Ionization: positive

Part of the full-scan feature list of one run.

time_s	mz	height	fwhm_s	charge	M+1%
641	492.263	3.1e1	3	-	-
641	112.521	1.2e1	4	-	-
641	111.521	1.7e1	6	-	-
641	156.993	8.1e0	4	-	-
642	113.015	1.7e1	8	-	-
643	159.964	1.1e1	9	-	-
643	617.234	8.1e0	8	-	-
643	241.878	1.4e1	7	-	-
643	286.615	9.1e0	5	-	-
644	113.963	5.1e1	50	-	-
644	184.980	2.5e1	12	-	-
644	112.518	1.7e1	5	-	-
645	163.986	1.1e1	4	-	-
645	130.966	3.3e1	11	-	-
645	452.230	1.8e1	6	-	-
646	182.986	1.5e1	5	-	-
646	141.959	4.9e1	11	-	-
646	115.961	2.2e1	4	-	-
647	113.012	1.4e1	7	-	-
647	114.970	9.1e0	5	-	-
647	130.005	1.4e1	12	-	-
647	258.882	8.1e0	5	-	-
647	287.621	7.1e0	4	-	-
648	139.989	3.4e1	11	-	-
649	143.958	2.0e1	13	-	-
649	492.256	2.0e1	6	-	-
649	130.963	2.7e1	9	-	-
649	159.965	1.5e1	5	-	-
650	115.965	2.7e1	7	-	-
650	241.883	1.7e1	6	-	-
650	169.976	1.4e1	7	-	-
651	110.017	3.9e1	32	-	-
651	100.009	1.0e1	13	-	-
652	141.958	4.7e1	7	-	-
652	113.012	1.1e1	4	-	-
652	149.023	6.1e0	4	-	-
653	520.253	2.5e1	4	-	-
653	112.513	1.5e1	6	-	-
654	145.947	1.0e1	4	-	-
656	113.017	1.5e1	6	-	-
656	111.982	1.4e1	6	-	-
656	163.989	7.1e0	5	-	-
657	184.984	2.7e1	10	-	-
657	158.003	2.2e1	7	-	-
657	112.516	1.7e1	4	-	-
657	101.068	1.0e1	4	-	-
657	201.008	7.7e0	4	-	-
657	223.975	8.1e0	2	-	-
658	130.967	2.7e1	3	-	-
658	143.963	1.8e1	4	-	-
658	182.981	1.7e1	8	-	-
658	102.009	1.4e1	3	-	-
659	259.199	6.1e0	4	-	-
659	130.009	1.5e1	10	-	-
660	143.956	2.4e1	3	-	-
660	156.995	8.8e0	4	-	-
660	117.958	1.3e1	6	-	-
661	112.519	1.2e1	3	-	-
661	494.302	1.1e1	2	-	-
661	333.125	6.1e0	5	-	-
662	186.959	3.6e1	15	-	-
663	101.067	1.2e1	3	-	-
663	141.960	5.1e1	16	-	-
663	595.260	1.0e1	5	-	-
664	128.951	3.3e1	13	-	-
664	143.959	2.4e1	5	-	-
665	139.985	3.2e1	17	-	-
665	130.968	2.8e1	6	-	-
665	494.308	7.1e0	3	-	-
666	487.242	5.5e1	8	1	22
666	561.148	1.1e1	5	-	-
667	111.980	1.5e1	4	-	-
667	100.011	1.0e1	4	-	-
667	558.152	2.6e1	5	-	-
667	112.515	1.3e1	6	-	-
668	140.994	1.5e1	8	-	-
668	130.005	1.1e1	7	-	-
668	125.964	7.4e0	3	-	-
669	469.120	1.3e1	4	-	-
669	130.964	2.9e1	5	-	-
669	114.968	6.1e0	6	-	-
670	111.517	2.8e1	13	-	-
670	117.958	1.1e1	5	-	-
670	421.148	7.6e0	8	-	-
670	1009.483	8.1e0	3	-	-
671	154.993	2.2e1	6	-	-
671	102.086	7.1e0	6	-	-
671	500.264	7.1e0	7	-	-
672	560.173	8.0e0	3	-	-
672	469.232	2.3e1	4	-	-
672	143.957	2.2e1	8	-	-
672	140.998	1.2e1	4	-	-
672	258.889	6.2e0	6	-	-
673	100.012	1.1e1	4	-	-
673	112.967	6.1e0	7	-	-
673	488.243	2.6e1	3	-	-
673	287.620	1.6e1	4	-	-
673	165.981	8.1e0	7	-	-
674	130.967	2.4e1	8	-	-
674	528.225	1.3e1	5	-	-
674	169.971	9.0e0	3	-	-
674	619.244	1.3e1	6	-	-
675	337.271	2.5e1	5	-	-
675	169.975	7.1e0	4	-	-
675	142.995	7.1e0	6	-	-
676	412.203	1.7e1	11	-	-
677	633.189	3.9e1	4	-	-
677	561.262	2.9e1	10	-	-
677	115.964	2.7e1	11	-	-
677	141.956	3.8e1	8	-	-
677	287.626	1.2e1	3	-	-
677	338.271	1.2e1	4	-	-
678	113.011	1.3e1	10	-	-
679	140.997	1.3e1	6	-	-
679	453.245	8.1e0	4	-	-
679	111.519	2.8e1	16	-	-
679	143.960	2.5e1	5	-	-
679	261.219	2.5e1	6	-	-
679	568.231	1.5e1	5	-	-
680	110.015	4.1e1	13	-	-
680	354.272	3.2e1	5	-	-
680	562.262	1.2e1	6	-	-
681	635.195	3.8e1	10	-	-
681	288.632	1.3e1	3	-	-
681	102.087	8.4e0	5	-	-
682	128.950	2.7e1	30	-	-
682	110.520	7.2e0	5	-	-
682	617.226	7.1e0	5	-	-
682	286.118	7.1e0	3	-	-
682	633.185	2.8e1	5	-	-
682	637.188	2.5e1	8	-	-
682	596.300	1.9e1	6	-	-
683	635.183	4.8e1	7	-	-
683	169.978	9.1e0	5	-	-
683	580.273	4.0e1	3	-	-
683	157.998	1.9e1	7	-	-
684	184.984	2.6e1	17	-	-
684	101.069	1.2e1	9	-	-
684	186.953	2.5e1	9	-	-
684	130.008	1.4e1	7	-	-
684	144.975	7.7e0	5	-	-
685	154.994	1.5e1	5	-	-
685	153.977	8.1e0	7	-	-
685	537.295	2.8e1	6	-	-
685	112.959	9.1e0	3	-	-
686	139.987	3.5e1	10	-	-
686	334.241	2.2e1	5	-	-
686	460.264	2.2e1	3	-	-
686	182.973	2.0e1	5	-	-
686	128.955	2.0e1	4	-	-
686	117.955	1.6e1	7	-	-
686	1009.476	7.1e0	9	-	-
686	139.984	3.6e1	11	-	-
686	497.306	2.5e1	4	-	-
686	560.380	1.2e1	6	-	-
686	100.007	9.8e0	9	-	-
687	392.169	1.5e1	3	-	-
687	530.258	1.1e1	5	-	-
687	568.218	9.7e0	4	-	-
688	505.253	3.2e1	6	-	-
688	112.516	1.6e1	17	-	-
688	982.513	1.2e1	4	-	-
688	410.195	1.0e1	9	-	-
689	540.741	9.1e0	5	-	-
689	141.958	4.5e1	8	-	-
689	480.293	3.1e1	8	-	-
689	143.959	2.8e1	4	-	-
689	482.312	1.6e1	6	-	-
689	101.504	7.1e0	3	-	-
690	287.626	2.3e1	7	-	-
690	288.625	1.8e1	7	-	-
690	287.113	7.1e0	4	-	-
690	241.192	1.2e1	4	-	-
691	527.228	3.1e1	4	-	-
691	115.963	2.0e1	8	-	-
691	560.153	1.6e1	8	-	-
691	288.618	1.5e1	6	-	-
691	289.626	1.3e1	4	-	-
691	247.054	7.1e0	5	-	-
691	275.191	1.0e1	5	-	-
692	558.162	2.3e1	4	-	-
692	452.237	3.6e1	11	-	-
692	470.240	1.9e1	7	-	-
692	576.238	8.1e0	4	-	-
693	241.885	1.6e1	12	-	-
693	581.259	1.3e1	4	-	-
693	532.333	5.3e1	7	-	-
693	507.268	4.5e1	6	1	30
693	505.246	3.2e1	4	-	-
693	259.203	2.5e1	5	-	-
694	157.998	2.4e1	4	-	-
694	101.067	1.3e1	6	-	-
694	336.259	4.9e1	6	-	-
694	568.214	2.8e1	5	-	-
694	540.243	1.4e1	4	-	-
694	130.008	9.7e0	4	-	-
694	498.300	9.1e0	3	-	-
695	532.342	5.5e1	8	-	-
695	561.380	2.1e1	5	-	-
695	156.983	1.1e1	5	-	-
695	137.968	8.1e0	7	-	-
696	354.271	5.7e1	11	-	-
696	186.960	3.0e1	5	-	-
696	569.221	2.5e1	3	-	-
696	553.269	1.5e1	5	-	-
696	100.010	9.1e0	3	-	-
696	598.301	6.3e0	5	-	-
696	469.119	8.1e0	3	-	-
697	130.968	2.1e1	3	-	-
697	287.622	1.9e1	4	-	-
697	619.251	1.8e1	6	-	-
697	143.959	2.3e1	6	-	-
698	111.521	2.5e1	5	-	-
698	243.220	1.5e1	6	-	-
698	309.014	8.1e0	6	-	-
698	112.517	2.3e1	7	-	-
698	113.012	1.9e1	6	-	-
699	100.505	3.6e1	4	-	-
699	139.987	3.9e1	9	-	-
699	140.993	2.0e1	10	-	-
700	141.960	4.4e1	5	-	-
700	561.269	1.1e1	4	-	-
701	261.215	4.5e1	4	-	-
701	156.976	1.1e1	5	-	-
702	597.290	4.5e1	8	-	-
702	158.000	2.4e1	7	-	-
702	130.963	1.5e1	7	-	-
702	145.949	1.7e1	3	-	-
702	112.958	8.1e0	4	-	-
703	100.010	1.7e1	5	-	-
703	650.195	8.0e0	7	-	-
704	280.226	1.4e1	4	-	-
705	523.267	1.4e1	5	-	-
706	159.965	1.1e1	6	-	-
706	178.987	8.2e0	6	-	-
706	139.987	4.6e1	12	-	-
706	101.511	7.3e0	4	-	-
707	143.957	2.6e1	3	-	-
707	1104.029	1.3e1	4	-	-
708	1102.510	8.1e0	6	-	-
708	101.005	8.1e0	10	-	-
708	1117.319	8.1e0	4	-	-
708	141.963	4.5e1	4	-	-
708	154.984	1.9e1	8	-	-
708	335.135	7.1e0	6	-	-
709	112.515	2.1e1	7	-	-
710	113.965	4.0e1	6	-	-
711	496.327	5.3e1	7	-	-
711	241.882	1.6e1	4	-	-
711	130.005	1.1e1	7	-	-
711	184.981	3.1e1	6	-	-
712	336.265	1.3e1	4	-	-
712	102.091	1.1e1	4	-	-
712	1103.534	9.1e0	5	-	-
713	125.962	7.1e0	3	-	-
713	113.961	3.5e1	4	-	-
713	101.067	1.1e1	3	-	-
714	489.247	4.3e1	4	-	-
714	130.968	2.1e1	6	-	-
714	113.015	1.8e1	9	-	-
715	490.249	1.3e1	4	-	-
716	110.017	3.6e1	95	-	-
716	115.964	2.9e1	18	-	-
716	616.445	2.8e1	8	-	-
716	573.440	2.0e1	5	-	-
717	145.952	1.3e1	6	-	-
717	186.953	2.1e1	4	-	-
718	128.948	2.3e1	11	-	-
718	130.965	1.6e1	4	-	-
718	130.007	1.5e1	5	-	-
718	371.269	1.0e1	4	-	-
719	113.012	2.1e1	5	-	-
719	512.400	1.6e1	3	-	-
719	533.362	1.4e1	6	-	-
719	423.324	5.1e1	8	-	-
719	140.996	2.3e1	3	-	-
720	113.966	3.4e1	4	-	-
720	128.952	2.1e1	14	-	-
720	154.991	1.5e1	4	-	-
720	102.092	6.1e0	7	-	-
721	511.368	1.4e1	4	-	-
721	371.273	1.2e1	6	-	-
721	498.394	2.6e1	6	1	27
721	241.884	1.6e1	4	-	-
721	529.408	1.2e1	3	-	-
721	154.957	9.6e0	7	-	-
721	513.396	8.1e0	6	-	-
722	396.328	5.4e1	10	1	23
722	433.217	1.8e1	5	-	-
722	100.006	1.3e1	7	-	-
722	151.095	7.7e0	3	-	-
723	291.248	4.3e1	9	-	-
723	143.959	2.9e1	4	-	-
723	459.316	1.3e1	7	-	-
723	100.012	1.3e1	7	-	-
723	153.981	1.1e1	6	-	-
723	141.958	5.2e1	3	-	-
723	528.394	3.9e1	6	-	-
723	467.355	2.3e1	7	-	-
723	117.961	1.3e1	8	-	-
723	112.963	9.1e0	11	-	-
724	425.362	1.8e1	6	-	-
724	101.508	8.7e0	3	-	-
724	284.917	8.1e0	4	-	-
724	394.344	1.7e1	9	-	-
725	113.963	3.6e1	24	-	-
725	313.235	3.0e1	5	-	-
725	381.340	2.3e1	7	-	-
725	441.357	1.6e1	6	-	-
725	125.964	1.0e1	4	-	-
725	679.407	1.0e1	4	-	-
725	542.421	1.6e1	4	-	-
725	159.961	1.0e1	6	-	-
725	114.012	9.0e0	12	-	-
726	130.007	1.5e1	3	-	-
726	352.300	1.4e1	4	-	-
726	499.366	9.1e0	3	-	-
726	468.380	3.9e1	4	1	33
726	165.982	1.6e1	6	-	-
726	145.957	1.4e1	5	-	-
726	101.006	8.1e0	10	-	-
726	110.520	7.1e0	5	-	-
726	153.951	6.1e0	5	-	-
727	423.330	3.7e1	3	-	-
727	415.299	3.0e1	7	-	-
728	358.254	1.7e1	5	-	-
728	113.012	2.6e1	10	-	-
728	349.289	1.8e1	7	-	-
728	680.419	9.1e0	5	-	-
729	145.953	1.3e1	3	-	-
729	394.335	2.0e1	3	-	-
729	100.009	1.4e1	4	-	-
729	436.283	1.2e1	4	-	-
729	101.011	7.1e0	6	-	-
730	139.987	4.2e1	15	-	-
730	371.275	2.0e1	5	-	-
730	111.519	3.5e1	29	-	-
730	277.183	2.6e1	3	-	-
730	223.985	1.4e1	4	-	-
730	327.248	1.4e1	5	-	-
730	101.073	1.0e1	5	-	-
731	112.515	2.1e1	18	-	-
731	130.006	1.3e1	4	-	-
731	262.144	1.0e1	5	-	-
732	455.297	2.9e1	4	-	-
732	468.378	1.1e1	4	-	-
732	243.885	1.4e1	4	-	-
732	142.988	1.0e1	4	-	-
733	415.292	1.9e1	4	-	-
733	245.889	7.1e0	4	-	-
733	579.283	4.2e1	8	-	-
733	480.312	8.7e0	3	-	-
734	184.984	3.9e1	10	-	-
734	101.070	1.5e1	12	-	-
734	158.002	2.6e1	13	-	-
734	393.319	1.2e1	4	-	-
734	472.331	7.1e0	4	-	-
735	518.319	1.3e1	3	-	-
735	102.128	9.1e0	3	-	-
735	598.243	7.1e0	4	-	-
737	158.958	4.5e1	3	-	-
737	100.012	1.7e1	7	-	-
737	130.007	1.4e1	4	-	-
737	428.327	9.1e0	6	-	-
737	153.951	8.1e0	4	-	-
738	679.403	2.2e1	14	-	-
738	137.985	1.1e1	5	-	-
738	102.091	8.1e0	4	-	-
738	154.996	1.7e1	6	-	-
738	140.950	1.1e1	2	-	-
739	100.507	5.2e1	56	-	-
739	141.960	5.1e1	18	-	-
739	468.373	9.1e0	4	-	-
740	158.961	5.0e1	25	-	-
740	117.957	1.4e1	6	-	-
740	395.345	6.1e0	3	-	-
740	102.133	6.1e0	4	-	-
740	144.980	1.1e1	3	-	-
740	245.887	6.1e0	3	-	-
741	101.510	9.1e0	5	-	-
741	433.225	1.3e1	5	-	-
742	102.127	7.1e0	4	-	-
743	335.260	3.2e1	13	-	-
743	140.997	2.4e1	3	-	-
743	130.967	2.0e1	3	-	-
745	182.966	3.2e1	4	-	-
745	125.962	6.1e0	4	-	-
746	115.963	2.8e1	12	-	-
746	243.882	1.9e1	7	-	-
746	102.507	6.1e0	7	-	-
746	241.883	1.7e1	4	-	-
747	117.956	1.4e1	6	-	-
748	445.308	7.1e0	4	-	-
748	178.988	8.1e0	4	-	-
749	130.964	1.7e1	6	-	-
749	100.011	1.4e1	14	-	-
749	137.961	1.2e1	12	-	-
750	182.191	8.7e0	2	-	-
750	282.899	6.1e0	6	-	-
751	101.068	1.6e1	7	-	-
